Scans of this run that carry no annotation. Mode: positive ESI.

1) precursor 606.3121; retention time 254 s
84.088: 8
86.102: 8
110.072: 11
116.075: 10
120.085: 12
121.089: 8
129.104: 9
136.080: 12
173.129: 7
183.116: 7
185.129: 8
185.166: 10
186.077: 7
197.128: 8
201.108: 8
201.124: 7
206.117: 100
207.120: 18
213.090: 7
222.111: 7
229.156: 20
231.093: 7
236.093: 7
236.127: 9
237.094: 6
277.192: 72
278.192: 7
293.188: 9
345.168: 7
359.148: 11
375.183: 6
440.254: 43
441.247: 17
442.266: 9
458.261: 36
459.273: 10

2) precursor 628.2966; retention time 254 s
84.088: 7
86.103: 10
104.058: 10
120.085: 14
136.085: 9
140.081: 7
147.113: 12
157.129: 10
159.089: 13
169.137: 7
171.116: 9
177.057: 8
180.106: 10
182.120: 10
183.152: 9
185.170: 7
187.105: 7
200.137: 9
201.127: 26
202.103: 9
204.136: 8
211.143: 10
215.136: 14
217.096: 7
217.139: 8
225.121: 8
226.115: 9
227.175: 8
245.184: 7
249.121: 11
260.195: 10
327.167: 7
390.189: 8
392.184: 7
395.227: 8
628.297: 100

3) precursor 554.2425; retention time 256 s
86.102: 17
101.078: 9
110.077: 22
116.073: 7
119.076: 7
120.085: 25
129.106: 11
130.093: 9
136.079: 10
143.122: 13
147.116: 10
171.078: 8
175.087: 10
175.117: 8
180.105: 14
181.093: 7
183.154: 7
185.166: 11
187.138: 7
214.164: 8
215.140: 7
227.175: 8
288.139: 9
300.155: 7
331.054: 6
376.160: 7
490.238: 7
494.217: 7
517.246: 8
518.220: 7
519.227: 7
534.297: 8
536.231: 32
537.242: 12
551.328: 11
554.241: 100

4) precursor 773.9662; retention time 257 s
86.098: 10
116.072: 13
126.056: 15
129.107: 13
157.138: 15
173.130: 10
204.093: 14
214.120: 12
229.159: 13
233.150: 11
242.145: 15
243.108: 27
244.166: 100
245.168: 16
297.156: 33
314.184: 15
324.169: 14
325.150: 66
327.203: 33
342.175: 94
343.184: 11
357.175: 13
357.251: 21
410.239: 15
427.262: 12
437.245: 11
438.231: 44
439.236: 12
455.260: 66
456.257: 31
470.326: 11
693.996: 10
771.399: 19
772.381: 12
772.421: 13
773.977: 76

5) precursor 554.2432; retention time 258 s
86.101: 9
120.084: 9
129.106: 14
130.089: 10
136.081: 22
147.114: 10
155.083: 12
156.085: 11
171.112: 8
177.093: 9
180.095: 8
185.162: 11
187.149: 8
199.071: 10
201.168: 10
211.144: 9
213.157: 9
215.141: 8
219.063: 9
227.108: 14
229.157: 10
231.108: 12
273.128: 9
283.154: 8
333.055: 9
341.124: 10
341.246: 9
395.187: 8
439.234: 8
443.202: 8
447.192: 8
480.219: 8
518.228: 13
519.217: 15
536.229: 13
554.245: 100

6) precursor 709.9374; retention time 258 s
120.085: 4
186.122: 6
201.125: 3
212.104: 5
214.118: 100
215.123: 13
243.131: 3
244.165: 25
245.166: 5
299.208: 21
300.212: 6
325.188: 5
327.201: 38
328.201: 12
357.249: 8
358.248: 3
397.256: 3
401.288: 3
546.791: 3
546.843: 13
547.347: 10
547.845: 6
640.432: 5
651.368: 3
709.936: 13

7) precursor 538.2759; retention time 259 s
86.102: 13
115.090: 9
116.072: 11
120.084: 35
123.061: 9
126.025: 11
136.078: 38
137.075: 12
143.121: 11
148.006: 100
148.082: 11
156.078: 14
173.133: 11
189.088: 11
197.087: 10
197.126: 10
199.108: 10
199.182: 16
200.184: 9
201.123: 10
203.110: 15
217.134: 9
227.172: 9
244.167: 20
328.169: 9
333.063: 13
371.193: 9
403.165: 16
484.248: 9
502.254: 55
520.264: 41
521.266: 19
535.203: 9
535.338: 10
536.227: 9
538.277: 58

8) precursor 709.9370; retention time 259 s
86.100: 5
120.083: 5
186.123: 12
212.102: 7
214.119: 100
215.125: 11
244.165: 26
299.208: 32
300.213: 4
325.184: 4
327.200: 45
328.203: 8
357.250: 8
424.257: 4
470.331: 8
539.243: 3
546.837: 16
547.346: 10
547.841: 5
603.387: 4
603.882: 3
651.383: 3
709.942: 10

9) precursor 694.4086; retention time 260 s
86.100: 23
120.085: 7
129.103: 10
136.079: 7
147.115: 8
157.139: 10
171.114: 7
173.095: 9
185.165: 11
199.181: 61
200.140: 10
214.123: 7
215.141: 9
217.136: 7
227.176: 100
229.115: 12
229.193: 7
242.152: 42
260.196: 17
261.157: 9
279.171: 9
311.166: 7
329.184: 14
340.257: 27
356.154: 7
453.276: 7
468.311: 14
469.321: 9
492.229: 8
553.305: 8
557.361: 19
572.302: 8
581.328: 9
684.390: 8
692.364: 13
694.416: 26

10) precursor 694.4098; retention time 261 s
86.101: 26
120.084: 17
129.102: 15
136.078: 13
147.113: 26
159.099: 9
199.181: 40
201.126: 14
205.084: 10
215.138: 12
227.176: 100
228.139: 9
228.176: 28
229.159: 9
229.183: 9
242.150: 32
243.134: 16
255.115: 10
260.196: 10
295.233: 11
316.102: 7
329.174: 12
330.175: 9
340.256: 29
355.190: 9
357.169: 10
432.185: 8
468.274: 8
468.317: 11
469.309: 10
476.177: 8
480.273: 8
557.367: 31
558.366: 9
581.338: 8
694.418: 20

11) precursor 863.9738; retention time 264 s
101.075: 9
173.128: 12
201.120: 9
214.156: 16
218.155: 8
229.154: 9
242.149: 27
355.229: 37
356.234: 9
389.219: 24
427.231: 8
438.264: 8
451.226: 9
466.258: 10
467.266: 8
480.281: 9
483.292: 30
485.290: 8
536.265: 10
537.297: 14
538.297: 8
554.310: 14
554.346: 9
555.329: 10
607.317: 9
608.328: 9
651.339: 20
668.370: 17
669.384: 9
854.974: 8
860.496: 9
860.533: 10
861.451: 9
862.435: 9
862.468: 10
863.974: 100

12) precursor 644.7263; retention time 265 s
86.103: 11
120.085: 12
128.109: 12
147.114: 15
173.132: 22
184.108: 11
201.124: 53
212.103: 68
214.117: 13
215.142: 17
244.165: 100
257.122: 11
296.197: 36
313.182: 12
314.203: 18
325.184: 33
356.190: 12
357.247: 40
385.216: 11
385.251: 13
412.251: 13
436.212: 14
509.314: 12
513.306: 16
525.336: 15
526.292: 13
546.838: 13
547.335: 14
547.379: 16
554.242: 12
565.383: 13
609.328: 14
627.341: 23
640.432: 20
642.265: 12
642.315: 14

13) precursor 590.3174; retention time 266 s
206.118: 4
343.163: 87
344.171: 100
345.175: 9
468.246: 21
469.255: 12

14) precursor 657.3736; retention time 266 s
104.056: 11
129.107: 20
130.088: 11
147.115: 31
155.117: 12
173.128: 35
180.104: 15
185.128: 16
185.171: 13
187.107: 28
187.146: 16
200.106: 12
201.125: 89
215.133: 11
226.154: 36
227.168: 13
229.115: 13
242.154: 11
244.166: 100
245.164: 24
255.156: 14
263.139: 15
268.161: 23
284.189: 10
286.175: 16
296.191: 12
300.143: 18
344.188: 10
367.228: 13
374.117: 11
374.202: 10
385.259: 10
413.238: 27
433.239: 14
655.259: 10
657.376: 18

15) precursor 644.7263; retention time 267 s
86.102: 19
173.131: 10
184.109: 15
200.103: 13
201.124: 32
212.104: 64
213.106: 10
214.119: 20
229.159: 9
244.165: 100
245.170: 19
284.194: 10
296.197: 31
297.192: 11
314.176: 18
314.206: 15
325.188: 22
327.204: 12
357.251: 33
358.247: 9
385.239: 22
412.252: 10
413.216: 9
453.239: 12
470.332: 11
498.307: 9
513.301: 14
526.301: 10
546.841: 31
547.348: 25
569.400: 11
627.348: 27
639.385: 9
640.439: 39
641.447: 15
642.320: 9

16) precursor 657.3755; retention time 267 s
86.103: 20
130.086: 9
143.116: 11
147.115: 34
173.131: 27
185.127: 9
185.164: 9
187.147: 14
199.177: 13
201.125: 23
215.141: 18
226.158: 27
229.122: 15
230.077: 18
244.164: 100
245.171: 20
246.182: 10
247.136: 11
249.118: 10
260.104: 15
260.200: 9
263.144: 10
268.167: 11
286.176: 12
300.154: 33
314.197: 9
343.155: 9
371.258: 9
373.188: 9
385.239: 10
413.239: 22
447.265: 11
447.298: 11
526.322: 11
590.301: 8
655.304: 10

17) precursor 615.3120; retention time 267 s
86.101: 19
110.074: 17
120.086: 30
130.088: 14
158.094: 25
159.092: 16
175.124: 22
180.104: 33
185.133: 17
187.075: 19
190.089: 18
199.179: 14
201.088: 13
201.122: 21
202.081: 23
210.078: 18
227.103: 15
229.119: 31
244.133: 12
263.143: 20
313.147: 33
315.171: 27
321.158: 21
322.170: 12
325.154: 45
327.160: 14
365.146: 100
366.153: 71
367.155: 34
446.247: 15
490.230: 64
491.239: 48
492.242: 45
612.301: 35
613.304: 47
615.306: 91

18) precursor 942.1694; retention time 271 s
175.119: 69
189.130: 53
204.100: 86
212.100: 58
244.122: 55
258.116: 51
294.213: 50
305.178: 65
309.220: 51
312.224: 68
348.180: 53
407.292: 100
421.263: 51
444.217: 59
481.284: 56
531.311: 52
551.300: 70
564.271: 50
565.058: 50
579.200: 55
615.340: 57
622.220: 49
630.356: 57
676.976: 54
699.329: 61
712.333: 49
798.367: 61
800.381: 52
872.283: 64
915.966: 74
938.463: 64
938.549: 68
939.443: 67
939.540: 55
940.310: 62
940.444: 65

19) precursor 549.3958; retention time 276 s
86.101: 6
102.059: 9
112.090: 6
120.081: 10
130.069: 7
138.094: 5
147.116: 6
149.074: 5
156.082: 6
158.091: 11
175.118: 29
176.120: 7
180.095: 5
197.132: 5
201.060: 5
202.110: 5
206.121: 6
215.178: 5
221.100: 6
229.155: 7
233.179: 6
234.146: 5
237.118: 7
276.136: 5
321.030: 4
322.193: 6
337.231: 5
339.280: 5
369.148: 6
398.197: 5
459.183: 6
469.322: 6
492.240: 5
531.387: 7
547.322: 7
549.400: 100

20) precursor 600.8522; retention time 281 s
86.100: 11
141.066: 9
143.120: 15
159.079: 12
171.115: 9
185.130: 6
187.071: 44
213.087: 7
242.149: 11
244.093: 100
245.099: 19
245.134: 8
258.143: 6
268.128: 10
270.179: 9
278.149: 23
286.140: 9
311.171: 39
327.236: 7
329.182: 48
330.191: 15
339.168: 11
355.232: 11
357.174: 47
383.197: 6
383.264: 10
391.240: 21
400.213: 23
410.199: 12
428.211: 26
429.212: 6
541.300: 13
547.326: 39
548.333: 12
554.245: 27
555.245: 7

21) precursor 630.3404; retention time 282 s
86.102: 10
110.074: 17
120.080: 7
129.105: 6
147.116: 10
183.153: 6
185.164: 100
186.170: 17
187.075: 5
201.107: 7
213.157: 40
215.140: 6
218.150: 12
227.173: 8
229.099: 6
244.137: 7
263.103: 5
263.137: 7
304.175: 5
317.215: 7
325.175: 5
327.130: 7
328.142: 5
328.185: 14
418.269: 10
429.261: 5
487.271: 6
523.272: 5
529.195: 9
529.297: 5
530.210: 6
538.262: 7
546.317: 8
546.760: 5
547.317: 9
615.295: 6

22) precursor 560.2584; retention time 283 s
84.052: 4
95.088: 8
110.071: 5
116.076: 7
120.074: 4
124.039: 5
141.074: 6
159.095: 6
165.046: 5
180.103: 4
185.108: 4
193.106: 4
201.124: 8
219.076: 4
265.089: 4
295.118: 5
302.114: 4
331.118: 5
337.254: 12
338.159: 5
341.115: 4
351.230: 6
368.271: 5
407.285: 5
433.193: 5
436.274: 5
441.207: 6
506.230: 5
524.238: 12
545.330: 5
554.242: 7
555.253: 8
557.250: 5
558.259: 7
558.380: 5
560.258: 100

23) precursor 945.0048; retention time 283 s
175.126: 83
176.128: 43
187.069: 47
218.161: 52
228.155: 50
229.162: 45
269.128: 50
279.223: 44
287.128: 42
292.137: 43
304.175: 46
353.234: 44
395.235: 59
413.192: 48
414.193: 70
462.260: 75
464.222: 50
464.285: 43
480.276: 90
489.240: 84
512.286: 53
517.289: 78
529.194: 45
538.278: 100
549.305: 43
554.234: 55
557.224: 58
560.260: 52
573.259: 48
574.264: 43
657.363: 47
782.988: 43
832.347: 45
916.001: 57
941.559: 50
942.580: 46

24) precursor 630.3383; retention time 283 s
86.101: 11
110.074: 13
120.087: 10
129.109: 6
136.078: 4
147.117: 5
185.166: 100
186.167: 6
197.132: 5
201.102: 7
207.066: 5
213.161: 41
214.160: 6
217.134: 4
218.148: 7
229.104: 8
230.107: 5
243.143: 5
244.130: 8
285.133: 8
286.140: 5
317.227: 5
328.192: 7
329.146: 15
418.261: 5
444.715: 9
444.758: 9
470.248: 5
529.208: 19
529.293: 4
536.230: 4
546.328: 9
553.270: 7
554.238: 6
561.253: 4
627.411: 6

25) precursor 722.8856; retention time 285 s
86.102: 23
129.106: 11
136.082: 11
143.122: 10
147.082: 11
169.099: 17
177.055: 10
187.071: 100
187.107: 12
188.080: 12
201.132: 11
229.159: 11
244.129: 12
254.148: 43
258.133: 12
260.198: 9
261.196: 11
272.158: 41
282.152: 17
300.156: 76
301.156: 16
303.172: 12
305.179: 10
342.133: 9
375.222: 25
387.208: 11
397.204: 12
407.159: 10
422.231: 12
460.241: 9
468.249: 13
563.306: 9
573.317: 50
573.805: 28
720.409: 13
722.890: 31

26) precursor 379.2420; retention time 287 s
98.064: 4
104.063: 5
110.077: 6
113.074: 6
117.081: 5
119.084: 5
120.083: 5
129.059: 4
130.097: 4
134.050: 15
149.083: 4
150.130: 4
157.107: 4
162.093: 4
171.079: 4
176.056: 8
178.035: 4
179.099: 5
182.050: 100
185.145: 4
194.052: 38
213.007: 4
241.185: 4
250.113: 31
269.220: 4
273.155: 4
296.855: 4
354.864: 4
360.188: 4
361.227: 7
370.878: 5

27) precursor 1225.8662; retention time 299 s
355.261: 10
373.272: 37
374.276: 8
391.282: 29
392.285: 7
409.292: 15
410.295: 4
817.581: 100
818.585: 53
819.586: 13

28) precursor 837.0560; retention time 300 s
355.259: 7
373.270: 14
374.276: 4
391.279: 4
426.317: 13
427.321: 4
431.272: 100
432.276: 18
449.283: 4
632.409: 12
632.911: 9
633.410: 3

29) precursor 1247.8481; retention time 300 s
373.269: 3
391.278: 4
426.318: 5
431.271: 37
432.276: 9
817.574: 6
818.582: 4
836.556: 11
837.056: 10
837.552: 8
839.559: 100
840.563: 50
841.564: 15
842.563: 3
1040.699: 3
1041.702: 3

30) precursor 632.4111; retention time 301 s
88.041: 8
95.090: 7
147.119: 7
173.134: 6
177.113: 6
197.131: 6
223.127: 9
245.072: 11
245.154: 6
263.139: 15
264.145: 6
273.166: 8
281.120: 10
289.132: 7
311.144: 7
313.226: 6
327.127: 7
337.261: 22
345.259: 7
355.267: 100
356.217: 7
356.265: 30
373.272: 78
374.275: 18
375.288: 7
391.281: 6
430.239: 6
431.277: 77
432.285: 14
435.256: 6
445.220: 9
449.277: 7
451.136: 6
463.239: 10
465.261: 10
472.332: 6

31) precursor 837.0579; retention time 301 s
355.261: 8
373.271: 13
391.286: 3
426.319: 9
427.324: 4
429.260: 4
431.274: 100
432.277: 18
449.284: 4

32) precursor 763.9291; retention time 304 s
120.086: 4
147.117: 7
201.125: 7
229.118: 7
253.141: 4
300.155: 35
301.150: 9
302.140: 4
353.170: 6
353.230: 4
354.225: 4
355.244: 100
356.200: 4
356.251: 31
357.256: 7
358.167: 4
359.146: 4
373.272: 7
385.237: 5
413.237: 27
414.240: 9
431.279: 7
472.276: 16
473.281: 4
498.321: 4
526.323: 15
527.327: 6
528.331: 4
587.305: 12
639.402: 12
640.393: 4
696.425: 4
697.438: 4
700.391: 6
730.963: 5
762.397: 4

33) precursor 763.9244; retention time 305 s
147.114: 8
156.093: 5
157.132: 4
160.097: 4
201.121: 10
216.096: 5
229.116: 13
230.120: 6
255.142: 4
300.156: 35
301.152: 4
302.155: 4
306.152: 6
316.112: 4
340.254: 5
355.243: 100
356.251: 25
357.185: 7
361.281: 4
379.289: 5
385.250: 6
411.287: 4
413.234: 24
414.241: 12
431.195: 4
431.271: 17
472.280: 20
526.315: 21
527.326: 7
587.295: 7
605.835: 4
639.404: 15
640.426: 7
696.424: 5
722.360: 5
753.280: 5

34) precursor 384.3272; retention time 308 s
79.060: 6
81.075: 4
91.061: 11
93.075: 6
95.091: 12
96.093: 5
98.067: 4
105.074: 15
106.069: 4
107.090: 16
119.090: 14
121.067: 5
121.103: 7
123.119: 5
124.084: 4
133.105: 14
135.118: 5
140.109: 5
147.118: 16
150.091: 5
152.107: 5
159.116: 5
161.135: 7
173.134: 8
175.157: 9
177.162: 6
212.165: 5
231.212: 9
238.176: 5
320.291: 5
330.283: 6
348.289: 100
349.291: 18
350.293: 6
365.314: 24
366.315: 9

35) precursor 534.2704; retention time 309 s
81.076: 4
93.076: 3
95.054: 4
109.102: 5
116.073: 3
143.095: 4
149.061: 3
177.051: 5
199.064: 3
203.146: 3
209.135: 3
244.043: 4
291.111: 3
347.130: 4
355.268: 4
411.229: 10
412.220: 5
429.230: 24
430.233: 6
447.239: 77
448.245: 24
449.237: 3
465.251: 100
466.253: 36
483.264: 40
484.261: 8
493.247: 4
511.256: 17
514.342: 4
531.314: 6
531.357: 8
532.365: 4

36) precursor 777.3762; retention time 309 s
86.101: 7
110.078: 4
187.075: 7
225.183: 3
261.164: 4
279.168: 12
334.177: 4
337.251: 4
338.252: 4
347.134: 4
353.239: 4
355.266: 8
361.284: 7
364.220: 5
365.234: 5
367.112: 100
367.176: 6
367.202: 8
368.113: 20
369.123: 7
369.208: 5
370.193: 4
371.192: 6
373.211: 4
373.271: 13
379.294: 4
391.279: 6
392.275: 5
431.275: 6
432.288: 4
522.212: 3
532.235: 5
635.310: 4
636.325: 4
683.181: 6
774.451: 4

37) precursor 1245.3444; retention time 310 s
202.108: 5
306.137: 5
354.288: 5
366.120: 6
378.187: 5
391.278: 9
392.199: 4
425.250: 6
426.320: 31
427.322: 11
429.267: 8
430.256: 5
431.231: 5
431.275: 60
432.287: 9
667.422: 5
686.296: 5
817.593: 14
818.595: 6
819.577: 5
822.485: 5
836.425: 6
836.559: 17
837.062: 9
837.547: 15
838.086: 6
838.535: 6
839.423: 7
839.562: 100
840.446: 7
840.494: 6
840.570: 27
841.557: 14
890.837: 6
1031.621: 4
1145.328: 6

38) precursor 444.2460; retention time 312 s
112.111: 6
118.086: 6
120.085: 11
121.104: 6
122.062: 14
127.043: 6
129.090: 5
130.054: 5
138.094: 100
139.045: 7
140.102: 9
144.050: 6
147.120: 7
148.086: 6
150.132: 8
158.107: 6
161.097: 5
166.089: 7
171.112: 5
179.155: 9
188.088: 6
207.152: 34
225.122: 6
228.048: 6
248.962: 6
249.154: 9
251.174: 16
252.179: 6
260.193: 10
270.134: 6
322.037: 6
351.181: 8
355.243: 7
374.121: 6
438.202: 7
441.301: 7

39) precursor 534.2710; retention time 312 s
86.100: 5
116.074: 5
123.048: 5
149.096: 5
159.117: 5
175.119: 5
201.166: 4
202.101: 4
231.116: 4
281.118: 4
287.202: 4
355.264: 7
365.200: 4
381.147: 4
409.128: 7
411.212: 9
420.159: 4
429.226: 21
429.288: 5
431.273: 5
435.217: 5
437.219: 5
447.243: 57
448.241: 23
463.232: 6
465.251: 100
466.255: 31
467.257: 5
482.252: 5
483.259: 43
484.257: 9
511.249: 5
529.266: 5
531.342: 13
532.331: 11
534.271: 7

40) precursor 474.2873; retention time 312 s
140.072: 3
157.103: 5
161.132: 5
173.137: 4
174.138: 3
175.149: 3
181.089: 4
189.128: 4
213.165: 3
253.105: 3
254.125: 3
255.120: 3
264.084: 4
301.223: 3
305.236: 3
337.251: 6
355.253: 3
361.151: 3
367.185: 4
370.058: 4
373.268: 4
403.179: 3
407.167: 3
429.219: 6
431.274: 100
432.185: 3
432.278: 44
433.290: 6
447.240: 14
449.296: 3
450.295: 3
466.246: 4
471.305: 5
472.277: 3

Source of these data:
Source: Mus musculus
Acquired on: maXis 4G
Preparation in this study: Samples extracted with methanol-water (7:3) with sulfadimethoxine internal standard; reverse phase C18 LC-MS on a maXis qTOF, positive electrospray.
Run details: treatment: PLT bile acid gavage; extract: methanol-water (7:3); material: caecum
Project: Bile acids gavage experiment
Tags: bile acids, mice
